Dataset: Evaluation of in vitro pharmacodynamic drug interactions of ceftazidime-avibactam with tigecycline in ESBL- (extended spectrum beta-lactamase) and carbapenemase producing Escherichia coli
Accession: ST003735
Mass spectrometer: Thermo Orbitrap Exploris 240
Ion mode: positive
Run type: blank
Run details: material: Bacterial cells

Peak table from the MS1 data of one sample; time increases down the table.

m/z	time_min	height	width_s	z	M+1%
68.049	12.94	1.5e4	81	-	-
147.076	12.94	1.2e4	28	-	-
482.819	12.96	2.2e4	28	-	-
148.042	12.96	1.8e4	41	-	-
168.113	12.96	1.7e4	108	-	-
244.896	12.96	1.6e4	44	-	-
276.195	12.96	1.4e4	23	-	-
132.065	12.97	2.8e5	31	-	-
104.070	12.97	2.2e5	414	-	-
148.097	12.97	6.3e4	390	-	-
398.839	12.97	5.0e4	47	-	-
480.842	12.97	2.0e4	34	-	-
60.055	12.97	1.6e4	25	-	-
572.801	12.97	1.6e4	9	-	-
190.144	12.97	1.6e4	13	-	-
139.050	12.97	1.5e4	32	-	-
131.089	12.97	1.5e4	4	-	-
84.081	12.99	2.1e5	99	-	-
140.070	12.99	3.5e4	94	-	-
474.825	12.99	2.2e4	31	-	-
141.066	12.99	2.1e4	111	-	-
287.154	13.01	2.6e4	68	-	-
218.984	13.01	2.3e4	83	-	-
200.164	13.01	1.4e4	32	-	-
194.129	13.01	1.3e4	17	-	-
60.044	13.02	1.6e5	37	-	-
244.173	13.02	1.5e4	7	-	-
66.034	13.02	1.4e4	7	-	-
106.050	13.04	1.2e5	30	-	-
189.102	13.04	3.1e4	375	-	-
680.479	13.04	1.8e4	41	-	-
72.044	13.04	1.5e4	36	-	-
159.121	13.04	1.5e4	34	-	-
192.077	13.04	1.4e4	16	-	-
127.098	13.04	1.3e4	6	-	-
83.060	13.05	1.4e5	39	-	-
382.865	13.05	6.9e4	41	-	-
222.123	13.05	2.0e4	80	-	-
236.139	13.05	1.7e4	28	-	-
175.119	13.07	1.1e5	14	-	-
